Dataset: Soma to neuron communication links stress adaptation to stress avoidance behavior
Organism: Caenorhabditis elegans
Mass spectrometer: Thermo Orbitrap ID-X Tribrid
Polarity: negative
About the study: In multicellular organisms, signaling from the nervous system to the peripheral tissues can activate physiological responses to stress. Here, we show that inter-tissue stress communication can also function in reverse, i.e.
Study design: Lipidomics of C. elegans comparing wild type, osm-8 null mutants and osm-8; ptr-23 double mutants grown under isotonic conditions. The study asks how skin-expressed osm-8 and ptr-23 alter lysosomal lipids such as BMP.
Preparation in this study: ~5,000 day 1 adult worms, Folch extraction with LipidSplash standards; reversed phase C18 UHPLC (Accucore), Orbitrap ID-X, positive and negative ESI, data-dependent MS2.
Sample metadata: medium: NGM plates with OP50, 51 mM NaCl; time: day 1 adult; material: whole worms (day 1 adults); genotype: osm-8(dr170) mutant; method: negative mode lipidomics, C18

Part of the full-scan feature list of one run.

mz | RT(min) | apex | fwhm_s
980.804 | 19.85 | 1.9e5 | 20
994.819 | 19.85 | 1.8e5 | 12
870.695 | 19.85 | 5.9e4 | 8
762.501 | 19.85 | 4.2e4 | 6
297.047 | 19.93 | 7.9e4 | 17
399.166 | 19.93 | 4.7e4 | 109
738.698 | 19.95 | 1.8e5 | 6
1036.829 | 19.95 | 5.9e4 | 8
970.783 | 19.98 | 3.5e4 | 8
1054.840 | 20.00 | 1.0e5 | 8
1034.814 | 20.00 | 8.9e4 | 11
441.286 | 20.00 | 3.6e4 | 67
1008.835 | 20.03 | 2.0e5 | 6
285.036 | 20.03 | 4.7e4 | 154
441.213 | 20.03 | 4.6e4 | 56
311.169 | 20.03 | 3.9e4 | 87
982.819 | 20.05 | 2.1e5 | 11
768.708 | 20.05 | 7.3e4 | 11
499.254 | 20.05 | 3.4e4 | 23
1016.802 | 20.08 | 8.2e4 | 21
339.327 | 20.08 | 4.9e4 | 71
467.286 | 20.08 | 3.8e4 | 77
997.802 | 20.10 | 1.9e5 | 17
521.530 | 20.10 | 9.7e4 | 14
966.788 | 20.10 | 8.6e4 | 9
365.267 | 20.13 | 2.1e5 | 210
283.254 | 20.13 | 4.8e4 | 76
633.655 | 20.13 | 4.4e4 | 20
349.186 | 20.13 | 4.3e4 | 54
473.218 | 20.13 | 4.1e4 | 89
353.160 | 20.13 | 4.0e4 | 116
286.036 | 20.13 | 3.5e4 | 24
1039.849 | 20.18 | 4.5e4 | 9
968.804 | 20.20 | 1.3e5 | 9
701.594 | 20.20 | 8.2e4 | 50
283.255 | 20.20 | 6.6e4 | 54
447.270 | 20.20 | 4.8e4 | 131
595.542 | 20.20 | 4.3e4 | 65
1018.819 | 20.23 | 1.1e5 | 6
299.223 | 20.23 | 4.5e4 | 158
427.233 | 20.23 | 4.3e4 | 54
321.192 | 20.23 | 3.9e4 | 80
255.224 | 20.23 | 3.5e4 | 14
385.314 | 20.25 | 9.0e4 | 84
752.713 | 20.25 | 6.8e4 | 8
305.249 | 20.25 | 4.0e4 | 64
423.384 | 20.25 | 3.8e4 | 90
777.591 | 20.28 | 5.0e4 | 52
1006.819 | 20.30 | 1.3e5 | 11
1036.830 | 20.30 | 9.9e4 | 11
325.311 | 20.30 | 4.6e4 | 117
429.304 | 20.30 | 4.4e4 | 66
538.349 | 20.30 | 4.2e4 | 84
467.303 | 20.33 | 6.7e4 | 105
436.182 | 20.33 | 3.7e4 | 22
383.207 | 20.33 | 3.6e4 | 83
267.197 | 20.33 | 3.5e4 | 30
468.281 | 20.36 | 7.0e4 | 65
443.192 | 20.36 | 4.2e4 | 103
1020.834 | 20.38 | 8.9e4 | 18
283.274 | 20.38 | 5.6e4 | 65
265.148 | 20.38 | 4.7e4 | 76
309.280 | 20.38 | 4.2e4 | 125
270.215 | 20.38 | 3.7e4 | 98
417.322 | 20.41 | 1.5e5 | 108
369.283 | 20.41 | 1.4e5 | 73
1076.822 | 20.41 | 1.3e5 | 6
466.311 | 20.41 | 1.1e5 | 130
1024.829 | 20.43 | 1.1e5 | 10
955.780 | 20.43 | 7.8e4 | 10
257.240 | 20.43 | 6.8e4 | 89
399.330 | 20.43 | 6.0e4 | 96
283.274 | 20.43 | 5.4e4 | 24
270.252 | 20.43 | 4.9e4 | 109
389.291 | 20.50 | 1.0e5 | 134
1022.850 | 20.50 | 8.7e4 | 9
1078.837 | 20.50 | 7.8e4 | 7
325.184 | 20.50 | 4.4e4 | 132
702.596 | 20.50 | 4.2e4 | 51
340.294 | 20.50 | 3.4e4 | 103
299.202 | 20.53 | 7.0e4 | 102
1038.846 | 20.53 | 6.3e4 | 7
549.561 | 20.53 | 6.0e4 | 22
1008.835 | 20.55 | 2.1e5 | 7
968.548 | 20.58 | 2.3e5 | 4
297.280 | 20.58 | 1.2e5 | 246
463.328 | 20.58 | 1.1e5 | 156
535.546 | 20.58 | 6.4e4 | 10
463.345 | 20.58 | 5.9e4 | 19
391.288 | 20.60 | 7.6e4 | 82
1010.850 | 20.63 | 1.8e5 | 10
952.724 | 20.63 | 9.8e4 | 6
391.306 | 20.63 | 8.9e4 | 102
418.325 | 20.63 | 4.6e4 | 92
699.614 | 20.63 | 4.0e4 | 38
311.295 | 20.65 | 1.0e5 | 125
314.010 | 20.68 | 7.6e4 | 64
967.742 | 20.68 | 4.0e4 | 6
464.331 | 20.68 | 3.6e4 | 62
1052.862 | 20.68 | 3.6e4 | 7
983.812 | 20.70 | 1.2e5 | 10
777.615 | 20.70 | 4.4e4 | 65
417.340 | 20.70 | 4.2e4 | 41
940.722 | 20.70 | 3.7e4 | 6
288.004 | 20.76 | 3.4e4 | 22
954.739 | 20.78 | 3.6e4 | 9
537.347 | 20.80 | 1.1e5 | 131
328.025 | 20.80 | 4.0e4 | 53
946.843 | 20.80 | 3.6e4 | 5
937.537 | 20.84 | 9.9e4 | 3
916.832 | 20.86 | 5.7e4 | 5
481.982 | 20.88 | 3.4e4 | 32
960.858 | 20.91 | 8.7e4 | 5
1011.843 | 20.92 | 8.7e4 | 8
258.023 | 20.92 | 5.6e4 | 67
294.179 | 20.95 | 8.6e4 | 125
287.983 | 20.95 | 4.2e4 | 12
255.224 | 20.95 | 3.5e4 | 26
901.749 | 20.97 | 5.5e4 | 6
273.978 | 20.97 | 4.3e4 | 26
263.940 | 21.00 | 5.7e4 | 49
918.739 | 21.02 | 4.1e4 | 5
451.325 | 21.03 | 5.9e4 | 83
915.765 | 21.03 | 5.6e4 | 5
257.984 | 21.03 | 4.1e4 | 39
283.255 | 21.06 | 5.9e4 | 19
944.864 | 21.06 | 4.1e4 | 5
283.254 | 21.13 | 3.9e4 | 8
403.306 | 21.15 | 4.2e4 | 119
292.192 | 21.16 | 1.1e5 | 343
932.754 | 21.16 | 3.7e4 | 4
929.780 | 21.17 | 6.8e4 | 4
368.241 | 21.18 | 5.5e4 | 8
943.795 | 21.20 | 9.2e4 | 4
305.987 | 21.22 | 7.3e4 | 42
946.770 | 21.23 | 5.8e4 | 4
350.010 | 21.24 | 1.8e5 | 49
287.983 | 21.25 | 5.5e4 | 17
310.202 | 21.26 | 2.3e5 | 92
286.036 | 21.26 | 7.2e4 | 68
283.274 | 21.28 | 5.6e4 | 35
484.213 | 21.28 | 4.8e4 | 48
932.799 | 21.28 | 3.5e4 | 3
934.770 | 21.29 | 3.8e4 | 3
341.145 | 21.30 | 4.8e4 | 129
287.984 | 21.30 | 4.6e4 | 26
931.796 | 21.30 | 3.5e4 | 4
957.811 | 21.34 | 6.0e4 | 3
283.255 | 21.34 | 5.4e4 | 16
960.786 | 21.34 | 4.5e4 | 4
974.802 | 21.38 | 7.5e4 | 4
971.827 | 21.38 | 6.5e4 | 4
948.785 | 21.38 | 3.8e4 | 7
283.274 | 21.39 | 6.0e4 | 14
432.953 | 21.40 | 1.1e5 | 179
289.030 | 21.40 | 1.1e5 | 86
1018.657 | 21.40 | 1.7e5 | 3
512.244 | 21.40 | 5.7e4 | 22
283.255 | 21.40 | 4.0e4 | 7
290.029 | 21.43 | 4.2e4 | 66
288.004 | 21.45 | 6.1e4 | 29
289.992 | 21.46 | 2.0e5 | 192
959.827 | 21.46 | 4.1e4 | 4
728.559 | 21.48 | 6.9e4 | 1
290.034 | 21.49 | 3.5e4 | 20
289.034 | 21.51 | 9.4e4 | 65
287.984 | 21.51 | 4.8e4 | 15
311.186 | 21.51 | 1.4e5 | 206
988.817 | 21.52 | 5.2e4 | 4
775.612 | 21.52 | 3.9e4 | 47
301.973 | 21.53 | 4.7e4 | 24
1046.688 | 21.56 | 5.9e4 | 4
283.253 | 21.56 | 5.6e4 | 3
314.010 | 21.56 | 4.1e4 | 15
250.145 | 21.57 | 5.0e4 | 95
1194.011 | 21.58 | 4.7e4 | 6
352.213 | 21.58 | 3.8e4 | 21
255.242 | 21.58 | 3.5e4 | 10
341.966 | 21.58 | 1.4e5 | 46
283.272 | 21.58 | 6.3e4 | 4
976.817 | 21.58 | 4.3e4 | 6
328.025 | 21.60 | 3.4e4 | 15
265.947 | 21.60 | 9.0e4 | 51
990.833 | 21.60 | 5.2e4 | 4
418.325 | 21.60 | 4.7e4 | 184
475.000 | 21.60 | 3.8e4 | 56
474.964 | 21.61 | 7.0e4 | 86
255.224 | 21.61 | 3.6e4 | 5
263.950 | 21.62 | 2.3e5 | 70
287.986 | 21.65 | 3.7e4 | 5
257.947 | 21.67 | 5.2e4 | 30
256.963 | 21.67 | 4.6e4 | 48
285.271 | 21.68 | 1.3e5 | 159
287.003 | 21.69 | 4.2e4 | 10
372.971 | 21.69 | 8.2e4 | 86
291.968 | 21.69 | 4.4e4 | 19
417.340 | 21.69 | 4.0e4 | 108
348.033 | 21.69 | 3.5e4 | 27
1222.042 | 21.70 | 1.2e5 | 7
1004.849 | 21.72 | 3.5e4 | 6
346.260 | 21.76 | 2.0e5 | 285
1018.865 | 21.77 | 3.5e4 | 3
287.983 | 21.79 | 3.7e4 | 6
255.224 | 21.86 | 3.4e4 | 3
1250.073 | 21.87 | 1.2e5 | 6
255.240 | 21.88 | 3.9e4 | 9
265.148 | 21.90 | 6.2e4 | 94
414.943 | 21.90 | 4.0e4 | 26
468.281 | 21.91 | 4.1e4 | 39
255.224 | 21.91 | 3.4e4 | 10
277.181 | 21.95 | 1.6e5 | 262
287.984 | 21.99 | 4.2e4 | 16
283.273 | 22.01 | 6.7e4 | 32
255.241 | 22.01 | 4.3e4 | 19
1278.105 | 22.02 | 4.0e4 | 8
278.184 | 22.03 | 3.9e4 | 70
1279.108 | 22.06 | 3.5e4 | 7
399.330 | 22.07 | 4.5e4 | 110
287.983 | 22.07 | 3.9e4 | 11
283.255 | 22.08 | 5.5e4 | 40
314.988 | 22.08 | 3.9e4 | 80
283.274 | 22.09 | 6.7e4 | 30
255.242 | 22.09 | 3.9e4 | 14
283.256 | 22.13 | 6.1e4 | 6
385.314 | 22.15 | 6.3e4 | 151
299.201 | 22.16 | 9.8e4 | 241
301.217 | 22.17 | 7.1e4 | 248
508.357 | 22.18 | 5.9e4 | 22
283.274 | 22.24 | 5.8e4 | 14
287.984 | 22.26 | 3.5e4 | 2
255.241 | 22.27 | 3.5e4 | 6
283.255 | 22.30 | 6.7e4 | 10
287.986 | 22.30 | 4.6e4 | 3
255.226 | 22.30 | 3.6e4 | 3
255.241 | 22.30 | 3.4e4 | 11
287.983 | 22.33 | 3.7e4 | 9
283.255 | 22.40 | 5.1e4 | 8
391.315 | 22.42 | 7.8e4 | 211
283.255 | 22.43 | 5.8e4 | 10
325.184 | 22.46 | 6.5e4 | 174
255.241 | 22.46 | 4.5e4 | 7
507.354 | 22.48 | 1.3e5 | 290
255.154 | 22.48 | 4.2e4 | 198
283.256 | 22.49 | 5.1e4 | 7
283.273 | 22.55 | 6.6e4 | 12
255.241 | 22.55 | 3.9e4 | 11
283.274 | 22.56 | 6.0e4 | 17
288.005 | 22.56 | 3.9e4 | 66
347.263 | 22.58 | 4.5e4 | 85
255.242 | 22.59 | 3.6e4 | 7
287.984 | 22.63 | 3.9e4 | 26
255.241 | 22.74 | 3.7e4 | 5
275.165 | 22.75 | 5.2e4 | 82
283.273 | 22.77 | 6.2e4 | 7
283.274 | 22.80 | 5.3e4 | 15
283.260 | 22.84 | 1.4e5 | 5
283.277 | 22.86 | 4.4e4 | 5
283.260 | 22.93 | 1.2e5 | 4
287.983 | 22.93 | 3.5e4 | 19
339.200 | 22.94 | 4.5e4 | 112
283.254 | 23.03 | 4.6e4 | 7
283.255 | 23.10 | 5.4e4 | 27
283.255 | 23.10 | 5.1e4 | 16
283.274 | 23.14 | 5.1e4 | 10
613.559 | 23.17 | 5.0e4 | 157
283.273 | 23.19 | 5.2e4 | 15
283.274 | 23.23 | 5.1e4 | 19
297.989 | 23.24 | 5.7e4 | 142
283.260 | 23.25 | 1.2e5 | 6
473.218 | 23.33 | 5.3e4 | 129
585.528 | 23.37 | 3.4e4 | 15
451.325 | 23.39 | 1.1e5 | 283
283.255 | 23.45 | 6.1e4 | 8
283.260 | 23.51 | 1.3e5 | 5
283.254 | 23.52 | 5.0e4 | 29
265.148 | 23.53 | 6.2e4 | 40
452.328 | 23.53 | 3.5e4 | 82
292.025 | 23.53 | 6.2e4 | 291
283.274 | 23.58 | 5.2e4 | 10
283.256 | 23.62 | 5.5e4 | 13
283.274 | 23.62 | 4.9e4 | 9
265.048 | 23.81 | 1.6e5 | 288
283.274 | 23.81 | 4.8e4 | 9
283.274 | 23.81 | 4.7e4 | 9
283.275 | 23.89 | 4.1e4 | 5
283.260 | 23.96 | 1.2e5 | 3
283.256 | 24.00 | 5.7e4 | 8
283.260 | 24.02 | 1.1e5 | 4
435.314 | 24.05 | 3.9e4 | 257
311.168 | 24.08 | 6.6e4 | 235
266.051 | 24.08 | 3.4e4 | 14
283.256 | 24.13 | 4.6e4 | 2
283.275 | 24.15 | 4.3e4 | 3
463.346 | 24.23 | 7.9e4 | 271
283.260 | 24.28 | 1.2e5 | 4
283.275 | 24.30 | 4.2e4 | 10
283.256 | 24.37 | 5.2e4 | 17
255.236 | 24.37 | 5.6e4 | 4
283.274 | 24.41 | 4.6e4 | 9
283.274 | 24.45 | 5.4e4 | 35
283.254 | 24.45 | 4.8e4 | 19
338.239 | 24.47 | 4.4e4 | 113
283.274 | 24.49 | 4.1e4 | 9
283.254 | 24.56 | 4.5e4 | 19
283.274 | 24.58 | 4.1e4 | 13
283.255 | 24.61 | 4.9e4 | 19
283.273 | 24.73 | 4.6e4 | 15
283.255 | 24.76 | 4.1e4 | 8
283.274 | 24.79 | 4.0e4 | 10
365.956 | 24.88 | 6.3e4 | 157
283.256 | 25.00 | 6.0e4 | 11
283.276 | 25.00 | 3.4e4 | 5
283.273 | 25.15 | 4.0e4 | 9
366.270 | 25.18 | 7.6e4 | 226
255.236 | 25.20 | 6.6e4 | 2
337.236 | 25.21 | 1.7e5 | 238
285.036 | 25.24 | 1.6e5 | 225
283.255 | 25.24 | 4.8e4 | 10
283.274 | 25.24 | 4.1e4 | 18
283.255 | 25.36 | 4.4e4 | 17
283.274 | 25.37 | 3.9e4 | 17
387.956 | 25.38 | 5.9e4 | 289
527.447 | 25.40 | 4.0e4 | 126
283.255 | 25.44 | 5.5e4 | 15
283.260 | 25.45 | 9.2e4 | 4
452.016 | 25.47 | 5.9e4 | 136
529.462 | 25.50 | 3.8e4 | 23
283.274 | 25.55 | 3.6e4 | 10
529.273 | 25.55 | 4.3e4 | 124
448.273 | 25.59 | 3.4e4 | 26
534.019 | 25.60 | 3.9e4 | 95
447.270 | 25.63 | 1.1e5 | 185
283.256 | 25.64 | 5.8e4 | 11
419.239 | 25.67 | 6.5e4 | 167
280.979 | 25.68 | 9.1e4 | 157
283.273 | 25.69 | 3.6e4 | 17
368.042 | 25.71 | 3.7e4 | 93
392.975 | 25.79 | 6.3e4 | 144
283.275 | 25.82 | 3.8e4 | 17
449.041 | 25.86 | 1.4e5 | 175
283.255 | 25.86 | 4.2e4 | 18
367.038 | 25.87 | 2.1e5 | 202
424.997 | 25.91 | 3.7e4 | 53
683.101 | 25.92 | 7.6e4 | 344
529.962 | 25.92 | 3.7e4 | 58
283.953 | 25.94 | 4.2e4 | 115
556.981 | 25.96 | 4.3e4 | 39
283.256 | 25.99 | 5.1e4 | 8
293.050 | 25.99 | 4.2e4 | 37
307.997 | 26.02 | 1.2e5 | 145
342.994 | 26.03 | 4.4e4 | 30
283.256 | 26.06 | 4.8e4 | 13
474.978 | 26.07 | 5.3e4 | 77
362.981 | 26.09 | 9.8e4 | 181
283.273 | 26.11 | 4.2e4 | 8
370.013 | 26.11 | 4.2e4 | 75
447.959 | 26.16 | 5.1e4 | 52
283.274 | 26.16 | 3.4e4 | 16
390.000 | 26.20 | 1.7e5 | 166
283.256 | 26.23 | 3.9e4 | 4
531.045 | 26.32 | 9.6e4 | 80
613.048 | 26.32 | 7.4e4 | 7
444.984 | 26.32 | 7.0e4 | 70
373.010 | 26.33 | 2.2e5 | 7
481.982 | 26.33 | 1.9e5 | 6
317.977 | 26.33 | 1.7e5 | 7
455.013 | 26.33 | 1.6e5 | 7
472.003 | 26.33 | 1.5e5 | 98
369.997 | 26.33 | 1.3e5 | 212
554.007 | 26.33 | 1.1e5 | 7
636.010 | 26.33 | 7.5e4 | 7
321.018 | 26.33 | 7.1e4 | 8
381.009 | 26.33 | 6.9e4 | 8
526.988 | 26.33 | 5.8e4 | 9
255.048 | 26.33 | 5.8e4 | 9
319.002 | 26.33 | 5.5e4 | 7
718.013 | 26.33 | 5.1e4 | 7
608.992 | 26.33 | 4.6e4 | 8
486.978 | 26.33 | 4.1e4 | 4
355.995 | 26.33 | 4.1e4 | 7
503.286 | 26.33 | 3.7e4 | 11
435.260 | 26.33 | 3.4e4 | 10
645.989 | 26.33 | 3.4e4 | 4
291.007 | 26.35 | 2.1e5 | 7
480.985 | 26.35 | 1.7e5 | 5
316.979 | 26.35 | 1.6e5 | 8
537.016 | 26.35 | 1.6e5 | 6
398.982 | 26.35 | 1.5e5 | 8
391.197 | 26.35 | 1.4e5 | 8
299.006 | 26.35 | 1.3e5 | 6
399.979 | 26.35 | 1.2e5 | 7
619.019 | 26.35 | 1.2e5 | 6
567.006 | 26.35 | 1.1e5 | 5
485.003 | 26.35 | 1.0e5 | 7
445.244 | 26.35 | 9.4e4 | 9
403.000 | 26.35 | 9.2e4 | 6
701.022 | 26.35 | 9.0e4 | 4
403.021 | 26.35 | 8.9e4 | 8
562.988 | 26.35 | 8.7e4 | 7
463.012 | 26.35 | 8.6e4 | 6
